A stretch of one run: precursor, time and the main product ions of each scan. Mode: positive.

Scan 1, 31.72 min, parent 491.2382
473.5041, int 999
474.4088, int 946
446.2461, int 483
472.8008, int 410
431.4915, int 386
433.3561, int 301
417.2654, int 252
449.2729, int 249
177.1591, int 199
206.7862, int 194
256.1759, int 192
375.2449, int 177
460.3091, int 164
123.0274, int 153
363.3060, int 142
257.1965, int 131
109.0139, int 120
455.5445, int 111
405.4284, int 109
434.4412, int 100
393.4745, int 98
274.2942, int 91
398.3277, int 90
428.3104, int 85
346.0633, int 80
203.2198, int 77
329.1616, int 76
295.3361, int 69

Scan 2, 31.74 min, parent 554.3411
207.1052, int 999
537.1733, int 431
221.1044, int 286
519.4329, int 277
325.3775, int 169
491.5984, int 135
311.3138, int 92
441.4414, int 86
535.8895, int 66
117.0997, int 50
129.0507, int 45
235.1918, int 40
415.3714, int 37
445.3759, int 35
270.1429, int 32
517.9556, int 31
233.2135, int 31

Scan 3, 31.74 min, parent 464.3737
180.0249, int 999
179.0266, int 840
164.0067, int 832
181.0336, int 466
138.0000, int 445
406.2482, int 392
138.9988, int 368
464.3734, int 309
165.0017, int 258
197.0376, int 210
162.0006, int 153
405.2459, int 145
140.9913, int 102
288.0606, int 77
256.7468, int 77
447.7516, int 70
273.8384, int 66
125.9657, int 66
443.1012, int 64
195.8491, int 64
181.8090, int 62
133.0066, int 62
94.9477, int 60
339.3080, int 60
276.2819, int 59
352.6704, int 58

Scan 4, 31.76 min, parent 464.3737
447.3784, int 999
391.3232, int 715
179.9606, int 676
446.3871, int 568
181.0081, int 396
405.3082, int 386
406.2644, int 299
407.2790, int 242
419.3852, int 239
179.0939, int 211
164.0397, int 189
422.3042, int 141
138.9419, int 122
418.6536, int 115
404.4512, int 106
383.2029, int 103
408.3919, int 94
429.3750, int 82
401.4677, int 76
434.1714, int 60
307.3378, int 59
367.3062, int 56
287.1273, int 55
436.4174, int 50
141.1175, int 49
204.2095, int 45
169.2151, int 45
166.1110, int 43

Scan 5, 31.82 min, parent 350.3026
320.2916, int 999
270.1157, int 44
132.0015, int 41
281.7568, int 38
248.8241, int 36
225.2288, int 33

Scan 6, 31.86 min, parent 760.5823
184.0115, int 999
675.6026, int 242
743.9245, int 112
742.6091, int 102
575.6563, int 53
700.6633, int 42
725.8622, int 35
505.1528, int 32

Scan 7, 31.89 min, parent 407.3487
295.1032, int 999
389.4615, int 676
347.3257, int 500
277.1880, int 158
349.3646, int 146
351.3696, int 134
183.0244, int 91
151.1129, int 80
364.2955, int 64
137.1379, int 58
341.0854, int 53
133.0658, int 52
281.3150, int 52
348.3893, int 49
307.3665, int 49
111.0460, int 48
345.4187, int 48
379.2771, int 47
139.1461, int 39
235.2157, int 37
99.1204, int 36
305.2544, int 35
321.3132, int 35
109.0862, int 35
125.1295, int 34
179.0744, int 34
211.1251, int 33
317.3556, int 32

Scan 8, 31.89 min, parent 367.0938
97.1011, int 999
123.1162, int 911
95.0854, int 762
111.1172, int 593
167.1060, int 566
283.1201, int 562
273.2581, int 519
221.1513, int 501
323.0802, int 490
93.8939, int 476
349.3402, int 464
129.0891, int 424
119.0428, int 406
152.0674, int 405
225.7504, int 394
268.2279, int 392
130.1502, int 389
145.8293, int 389
268.2098, int 363

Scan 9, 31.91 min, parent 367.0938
349.3638, int 999
309.1076, int 610
340.1742, int 228
311.2057, int 201
240.2115, int 123
307.3669, int 119
293.3303, int 98
235.2477, int 95
350.3607, int 95
339.2948, int 94
255.2244, int 87
310.3397, int 79
348.4214, int 75
167.2170, int 67
249.2676, int 66
95.0916, int 66
112.9940, int 62
191.1393, int 61
325.3532, int 59
123.0733, int 53
198.1404, int 48
289.2893, int 46
135.0483, int 46
279.2654, int 43
195.1690, int 43
223.2783, int 42
226.2139, int 41
163.2011, int 40

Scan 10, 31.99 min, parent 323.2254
323.2251, int 999
109.1009, int 34
123.1166, int 32
95.0850, int 27
97.1006, int 17
264.9799, int 15
137.0955, int 12
231.9403, int 12
186.7870, int 12
245.8443, int 11

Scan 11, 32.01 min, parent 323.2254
305.2668, int 999
155.1852, int 176
277.2348, int 92
227.2804, int 91
265.2637, int 85
123.1596, int 83
95.0028, int 69
306.2007, int 60
281.3265, int 60
111.1293, int 60
263.1501, int 59
179.1665, int 52
83.1166, int 51
287.3509, int 51
185.1463, int 47
163.1416, int 44
239.2346, int 42
205.0668, int 39
153.0967, int 38
113.1139, int 34
249.1801, int 33

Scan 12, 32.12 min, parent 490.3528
473.4776, int 999
455.3799, int 395
472.3834, int 375
329.3102, int 174
371.3181, int 72
460.6977, int 68
482.0515, int 65
481.3295, int 64
430.6749, int 56
121.0538, int 52
324.3849, int 52
430.0555, int 39
298.3281, int 37
431.7138, int 32

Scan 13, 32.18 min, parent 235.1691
118.1195, int 999
119.1047, int 202
179.1562, int 200
207.2369, int 172
123.1126, int 162
192.9976, int 102
57.0578, int 58
178.2045, int 55
150.0176, int 53
83.0781, int 43
218.1399, int 30

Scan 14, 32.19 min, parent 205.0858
187.9238, int 999
162.9293, int 619
164.9204, int 408
149.1323, int 332
187.1109, int 318
147.1034, int 298
167.9371, int 265
188.1825, int 254
126.0895, int 206

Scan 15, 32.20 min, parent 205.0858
149.0027, int 999
187.1826, int 277
164.0287, int 192
145.0207, int 141
147.0875, int 102
121.0631, int 52

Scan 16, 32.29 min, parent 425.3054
369.2581, int 999
407.3958, int 406
341.2728, int 306
408.4308, int 156
313.2322, int 144
397.3909, int 75
389.3607, int 70
323.3502, int 65
267.2587, int 57
351.3344, int 55
285.1704, int 55
325.2011, int 51
379.2124, int 47
225.0928, int 39
151.0779, int 36
233.1088, int 35
395.4068, int 30

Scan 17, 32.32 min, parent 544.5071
544.5055, int 999
140.1432, int 215
432.3802, int 199
405.3698, int 154
431.3857, int 49
154.1197, int 35
293.2481, int 18
319.2626, int 14
513.2672, int 13
201.8389, int 13
165.8421, int 13
285.8120, int 12
156.9179, int 11
373.0281, int 11
397.0992, int 11

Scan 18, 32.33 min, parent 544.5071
432.4493, int 999
405.4804, int 536
526.5956, int 418
439.4455, int 334
527.5308, int 307
509.4507, int 280
489.5725, int 231
497.5065, int 159
431.4775, int 140
154.0966, int 130
433.4723, int 126
488.7650, int 123
406.6732, int 112
499.4933, int 109
498.5855, int 97
485.4706, int 89
481.5301, int 77
533.1175, int 74
468.4331, int 73
401.3596, int 69
483.4295, int 62
413.4454, int 57
140.1332, int 55
486.4398, int 53
487.5134, int 51
466.1072, int 46
395.3992, int 45
329.2234, int 44

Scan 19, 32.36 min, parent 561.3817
543.5984, int 999
501.4721, int 414
544.6342, int 313
525.7186, int 232
517.4784, int 197
516.5516, int 180
476.5346, int 177
542.7484, int 162
399.4062, int 159
519.5333, int 147
510.0039, int 129
472.4367, int 125
503.3047, int 119
390.2937, int 113
246.9244, int 108
441.4036, int 107
474.5030, int 92
252.2783, int 90
415.2129, int 85
394.4490, int 83
404.3618, int 82
526.3796, int 82
308.1257, int 71
505.7314, int 70
293.3110, int 67
449.4094, int 67
439.2883, int 63
470.3543, int 59

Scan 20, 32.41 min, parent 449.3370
431.4033, int 999
389.4726, int 216
433.0892, int 181
393.2322, int 146
229.1496, int 105
404.3433, int 102
391.4336, int 92
375.3236, int 87
386.2030, int 87
305.2813, int 69
407.2640, int 58
335.4146, int 55
289.0837, int 52
374.3623, int 51
376.3268, int 51
291.2632, int 45
413.3544, int 40
406.1975, int 38
379.3291, int 38
308.8521, int 37
432.3196, int 37
207.0238, int 36
408.4331, int 36
181.0779, int 35
161.1028, int 35
279.2646, int 34
403.4978, int 33
135.0894, int 33

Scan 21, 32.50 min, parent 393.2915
375.3894, int 999
281.1764, int 825
376.2888, int 648
149.0407, int 536
335.3997, int 508
280.2150, int 492
150.0342, int 468
150.9633, int 391
167.0727, int 149
279.1757, int 134
337.3755, int 119
109.1182, int 109
71.1022, int 96
263.1461, int 95
168.0757, int 93
277.3077, int 87
393.2951, int 82
169.1587, int 76
165.0838, int 69
193.2179, int 66
333.1544, int 65
262.1571, int 50
385.3900, int 48
319.3270, int 44
359.2615, int 41
250.9975, int 41
95.0546, int 37
163.1746, int 35

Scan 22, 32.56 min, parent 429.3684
411.4179, int 999
341.0716, int 767
318.9264, int 532
359.1035, int 357
412.3814, int 266
371.0920, int 204
270.2528, int 133
229.1811, int 133
289.1921, int 122
373.3196, int 117
209.0206, int 101
325.1314, int 88
336.1911, int 87
129.9903, int 65
369.3978, int 64
409.3733, int 64
297.3722, int 61
342.2111, int 58
197.2401, int 58
384.3780, int 54
320.0728, int 53
355.3834, int 52
327.3126, int 49
393.4749, int 49
331.3284, int 49
303.2966, int 48
324.3561, int 47
167.0866, int 46

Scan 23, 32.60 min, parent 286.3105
269.3217, int 999
241.2621, int 296
250.0148, int 293
143.1081, int 194
177.0851, int 113
204.0931, int 80
201.0092, int 78
233.2262, int 68
205.0547, int 67
226.0642, int 57
172.0658, int 57
244.2792, int 46
123.9955, int 37
266.0366, int 34
69.0480, int 31

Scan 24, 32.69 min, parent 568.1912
519.1282, int 999
371.0907, int 333
550.3665, int 330
551.4934, int 267
549.4396, int 250
508.3133, int 242
505.5984, int 178
523.5837, int 152
512.4255, int 97
355.2001, int 86
503.2104, int 75
533.5839, int 65
345.3040, int 61
536.5038, int 54
480.7045, int 53
510.3786, int 51
281.2279, int 49
167.0318, int 47
361.2590, int 47
223.1082, int 46
299.1507, int 46
509.6161, int 45
522.4966, int 45
161.0462, int 43
239.0085, int 40
475.6569, int 40
280.2895, int 39
524.5486, int 37

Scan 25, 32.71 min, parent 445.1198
429.2322, int 999
427.3583, int 193
436.8676, int 100
341.0025, int 92
428.3758, int 67
307.2880, int 65
359.2275, int 43
401.1442, int 36
387.3835, int 33

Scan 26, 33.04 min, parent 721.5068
353.1248, int 999
606.7365, int 720
704.7476, int 468
663.5154, int 363
309.3224, int 239
647.6334, int 231
389.1003, int 188
597.4388, int 184
703.7968, int 181
719.8150, int 174
184.0184, int 159
650.7111, int 159
677.3199, int 144
386.3352, int 132
438.3305, int 127
538.3121, int 127
505.5128, int 115
684.9348, int 114
645.8663, int 104
675.4985, int 97
664.4041, int 95
633.7924, int 90
637.7292, int 84
661.4019, int 79
662.3923, int 79
517.5912, int 77
528.4209, int 77
217.1642, int 71

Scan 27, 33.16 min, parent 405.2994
387.4328, int 999
113.0621, int 483
141.0122, int 469
261.1824, int 440
279.2457, int 401
247.1540, int 375
85.1135, int 366
293.2326, int 346
127.1304, int 344
275.2302, int 282
148.9137, int 232
99.0948, int 229
289.0974, int 221
307.2951, int 178
233.1577, int 173
265.2225, int 172
123.1118, int 138
193.1404, int 130
236.1760, int 122
369.4092, int 107
121.0089, int 107
111.0516, int 100
309.3330, int 97
319.9037, int 93
388.3553, int 89
361.3633, int 83
109.0085, int 76
303.1862, int 68

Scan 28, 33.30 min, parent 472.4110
455.4863, int 999
454.4169, int 505
437.4823, int 236
427.4602, int 233
417.2798, int 222
416.3877, int 206
409.2675, int 200
448.4112, int 141
386.8733, int 138
453.3843, int 117
346.3715, int 114
428.2497, int 109
391.4726, int 105
412.0370, int 103
207.1774, int 98
335.3085, int 98
195.1541, int 85
445.0884, int 84
452.1779, int 82
332.7577, int 81
377.2349, int 81
412.9292, int 79
248.1730, int 79
388.1891, int 79
457.5012, int 78
431.3614, int 71
340.3354, int 70
233.2369, int 68

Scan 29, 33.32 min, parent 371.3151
259.1577, int 999
353.3658, int 672
128.9645, int 394
241.1908, int 338
147.0517, int 332
355.0920, int 326
268.2693, int 121
111.0302, int 67
329.3483, int 52
245.1774, int 40

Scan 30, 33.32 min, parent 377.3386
377.3387, int 999
123.1165, int 29
128.9539, int 27
109.1005, int 23
270.1874, int 22
190.9008, int 22
211.8176, int 18
116.9660, int 16
347.6774, int 16
106.1111, int 16
304.0515, int 16

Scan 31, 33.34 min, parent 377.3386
359.3422, int 999
319.3666, int 236
341.4112, int 186
113.1038, int 181
209.1296, int 105
321.2811, int 101
238.8764, int 100
279.1770, int 99
139.1380, int 90
249.2768, int 86
163.1514, int 71
261.1776, int 63
247.2149, int 63
195.1330, int 59
333.2502, int 58
316.2708, int 56
335.3424, int 56
108.9559, int 53
317.1327, int 52
123.0270, int 50
349.3696, int 47
133.1097, int 44
177.0824, int 41
135.1133, int 39
251.2411, int 36
360.3228, int 36
193.2062, int 33
191.1456, int 33

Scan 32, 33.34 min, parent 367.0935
97.1007, int 999
123.1169, int 851
309.3145, int 779
95.0849, int 613
137.1329, int 609
163.1471, int 597
109.1007, int 596
111.1165, int 558
149.1316, int 410
124.0318, int 409
349.2175, int 395
349.3068, int 356
160.1565, int 343
198.8647, int 326
222.0465, int 316
100.0182, int 312

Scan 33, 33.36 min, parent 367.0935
349.3745, int 999
309.1171, int 805
331.3712, int 190
110.9535, int 170
307.2553, int 168
123.0074, int 151
340.2583, int 122
137.0561, int 118
311.2512, int 103
179.1628, int 92
350.1488, int 87
175.0820, int 71
325.3667, int 68
212.2499, int 59
317.3909, int 57
117.0945, int 54
83.0568, int 54
149.0410, int 53
183.1246, int 51
127.0892, int 50
251.2285, int 50
338.2749, int 50
296.3035, int 47
163.1343, int 47
85.1088, int 46
347.3737, int 43
275.2900, int 39
213.2004, int 38

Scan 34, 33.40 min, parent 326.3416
251.0074, int 999
309.2186, int 269
174.9290, int 102
267.0703, int 71
221.1218, int 62
197.0519, int 55
239.1812, int 53
123.0769, int 48
243.1115, int 46
270.3282, int 46
285.2791, int 42
69.0563, int 40
253.2538, int 37
88.1182, int 37

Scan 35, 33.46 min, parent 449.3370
431.4678, int 999
389.4600, int 306
413.3979, int 238
433.2112, int 154
321.1855, int 130
432.5086, int 110
163.1493, int 99
337.3060, int 96
404.3697, int 83
391.4022, int 82
393.3514, int 79
417.3843, int 72
151.0892, int 66
281.2926, int 57
407.4943, int 57
109.0778, int 54
259.2689, int 54
315.3595, int 52
165.2031, int 52
349.3454, int 50
309.3779, int 48
440.9307, int 45
421.4172, int 43
141.0167, int 42
422.6627, int 40
279.1715, int 40
181.2335, int 39
293.1481, int 38

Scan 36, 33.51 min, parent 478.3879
461.4314, int 999
460.5077, int 424
391.4298, int 196
418.4577, int 146
205.1926, int 106
442.8328, int 97
415.3942, int 91
210.2151, int 80
405.3451, int 74
265.3029, int 70
364.4411, int 61
249.2769, int 49
330.2094, int 49
435.4083, int 47
253.2443, int 46
283.2328, int 45
255.1006, int 45
175.2070, int 44
190.1213, int 34
419.4115, int 34
431.2887, int 33
346.6579, int 31
373.2414, int 30
358.1420, int 30

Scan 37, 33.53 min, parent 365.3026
347.3247, int 999
305.2142, int 132
348.3073, int 80
289.2014, int 76
165.1522, int 75
291.2377, int 74
205.2334, int 62
225.1492, int 58
219.1926, int 53
277.1848, int 49
109.0207, int 48
197.0702, int 47
153.1323, int 46
267.3370, int 44
185.0502, int 40
281.3255, int 38
123.1572, int 32
133.0107, int 31

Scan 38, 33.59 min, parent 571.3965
553.5883, int 999
554.7626, int 404
552.5678, int 191
562.8413, int 182
251.1761, int 178
358.3180, int 158
498.3951, int 153
356.4088, int 138
493.5622, int 137
563.6251, int 129
308.2659, int 116
547.5333, int 115
489.5206, int 112
371.1665, int 102
523.5508, int 97
199.1004, int 89
451.2698, int 88
528.5456, int 88
401.6534, int 85
285.3260, int 83
203.0258, int 81
369.6503, int 78
483.8888, int 76
167.0429, int 72
265.2963, int 72
479.7390, int 71
452.7477, int 71
268.2705, int 70

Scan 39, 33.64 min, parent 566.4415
369.4266, int 999
548.5395, int 357
549.6150, int 223
521.6021, int 61
511.4500, int 58
508.5878, int 54
530.4230, int 47
522.7219, int 46
463.7841, int 40
429.4702, int 34
492.3541, int 33
337.2969, int 32

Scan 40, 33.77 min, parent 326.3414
250.9947, int 999
308.3402, int 528
309.2471, int 377
258.2924, int 348
183.1957, int 159
168.1717, int 143
251.9757, int 97
166.1790, int 81
282.3455, int 81
136.1361, int 75
209.1423, int 74
290.3335, int 73
95.0319, int 67
153.0799, int 57
174.9914, int 53
268.2227, int 51
157.0966, int 51
74.0969, int 48
177.1090, int 47
296.6979, int 44
117.0544, int 42
132.1571, int 40
164.9797, int 40
182.0009, int 39
297.3232, int 30
239.2798, int 30

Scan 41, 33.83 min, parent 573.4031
555.6472, int 999
528.7928, int 337
564.6185, int 272
517.5717, int 238
341.3675, int 206
383.2816, int 156
497.5089, int 154
425.4099, int 149
556.6347, int 148
515.5952, int 147
291.2621, int 131
565.5170, int 124
513.4539, int 122
339.3939, int 119
367.4059, int 114
537.5817, int 111
467.0225, int 108
481.4927, int 108
267.0226, int 102
461.5016, int 98
160.1998, int 96
475.3454, int 94
203.0853, int 94
485.5876, int 88
204.2078, int 84
183.1523, int 84
529.5566, int 82
538.4999, int 81

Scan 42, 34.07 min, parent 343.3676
240.2670, int 999
325.2331, int 605
287.2616, int 294
264.8103, int 280
197.0947, int 189
183.2079, int 178
299.3055, int 158
300.0705, int 158
284.0521, int 141
231.1734, int 121
220.1914, int 110
243.1903, int 109
248.9702, int 81
255.2965, int 79
123.0740, int 79
181.1505, int 74
257.2799, int 65
226.1203, int 63
155.0559, int 62
285.2614, int 58
135.0876, int 41

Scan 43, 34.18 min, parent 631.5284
631.5289, int 999
518.3997, int 229
519.4028, int 167
432.3395, int 108
476.4023, int 87
433.3420, int 58
545.4681, int 47
517.3967, int 44
544.4642, int 41
431.3357, int 38
477.4049, int 34
475.3997, int 25
488.4014, int 15
462.3377, int 15
364.2777, int 14
558.4772, int 13
557.4690, int 12
463.3408, int 10
489.4040, int 10
616.5110, int 9
615.5020, int 9
140.1070, int 8
363.2738, int 8
502.3999, int 8
556.4640, int 7

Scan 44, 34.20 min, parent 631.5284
518.4322, int 999
519.4461, int 716
432.3452, int 281
517.4908, int 199
433.3324, int 163
544.3828, int 149
545.5136, int 110
431.3652, int 108
476.4320, int 103
488.4437, int 96
462.3603, int 63
475.4872, int 49
489.4110, int 48
365.3438, int 39
463.4406, int 35
364.3157, int 32
477.5107, int 30

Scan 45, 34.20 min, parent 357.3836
340.3288, int 999
339.3437, int 707
287.0049, int 592
228.9361, int 350
176.1900, int 292
195.2166, int 284
215.1879, int 276
304.3724, int 273

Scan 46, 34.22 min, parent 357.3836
340.3257, int 999
339.3500, int 411
313.3672, int 152
209.0716, int 122
283.1740, int 118
287.3484, int 98
267.2033, int 98
231.1559, int 74
257.0593, int 68
134.9428, int 65
314.9467, int 59
263.1046, int 56
272.2661, int 53
119.0235, int 50
321.3512, int 47
286.2872, int 46
177.0952, int 41
144.9700, int 41
285.2821, int 39
182.9120, int 34

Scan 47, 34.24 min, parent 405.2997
247.0732, int 999
289.1796, int 572
141.0830, int 502
149.0255, int 493
275.0923, int 426
261.0756, int 382
387.3572, int 380
99.0419, int 328
85.0707, int 310
265.2358, int 270
127.0912, int 267
113.1000, int 217
293.2262, int 167
307.2778, int 166
279.2997, int 144
251.2410, int 66
195.2100, int 58
347.3829, int 46
369.3651, int 46
321.3983, int 40
345.1874, int 40
388.4145, int 40
152.9685, int 38
135.0369, int 36
376.3992, int 35
290.0349, int 33
245.7913, int 33
287.3104, int 31

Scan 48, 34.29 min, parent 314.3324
297.2395, int 999
296.1837, int 816
254.2073, int 750
286.3330, int 732
270.8337, int 505
258.3152, int 349
111.0960, int 320
255.0168, int 273
244.1620, int 231
228.1117, int 215
297.8514, int 198
279.1956, int 193
145.0631, int 173
272.9951, int 153
257.2773, int 123
112.0755, int 108
229.1662, int 101
173.1313, int 93
82.0117, int 91
186.1581, int 91
184.1757, int 89
158.0929, int 53

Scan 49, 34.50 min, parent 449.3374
431.3865, int 999
432.4359, int 323
263.1159, int 214
403.4619, int 211
389.4340, int 176
375.3887, int 175
433.2093, int 123
376.3061, int 100
390.7759, int 95
291.2044, int 93
393.2499, int 90
109.0165, int 83
307.2552, int 77
329.1248, int 72
359.6693, int 71
277.3387, int 65
428.1039, int 57
407.3802, int 55
247.2940, int 53
323.3187, int 52
279.1872, int 51
239.1507, int 48
205.1874, int 47
141.1576, int 45
392.3560, int 45
163.0831, int 44
404.4481, int 44
349.2339, int 40

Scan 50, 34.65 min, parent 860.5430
542.7468, int 999
842.7104, int 800
675.7136, int 711
843.8765, int 622
801.5517, int 592
582.8094, int 436
772.8775, int 318
498.5560, int 311
653.6339, int 300
269.0855, int 266
786.3983, int 235
711.5685, int 230
481.3637, int 228
773.4988, int 221
285.0560, int 203
732.7838, int 162
747.7066, int 162
715.6277, int 162
860.5490, int 152
742.8504, int 118
397.2249, int 109
577.1463, int 100
642.4446, int 80
591.3433, int 72
549.2327, int 55

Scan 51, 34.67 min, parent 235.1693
117.9832, int 999
217.1693, int 451
179.1111, int 227
175.1564, int 196
199.1679, int 184
193.0742, int 142
207.2513, int 119
165.2009, int 97
123.0865, int 87
191.2071, int 64
107.1294, int 60
99.0493, int 55
110.9592, int 49
176.0456, int 41
135.0197, int 38

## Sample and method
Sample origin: Homo sapiens
MS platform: LTQ Orbitrap Velos
Material: primary lung fibroblasts
Time: 12 h
Treatment: icMERS-CoV infection
Method: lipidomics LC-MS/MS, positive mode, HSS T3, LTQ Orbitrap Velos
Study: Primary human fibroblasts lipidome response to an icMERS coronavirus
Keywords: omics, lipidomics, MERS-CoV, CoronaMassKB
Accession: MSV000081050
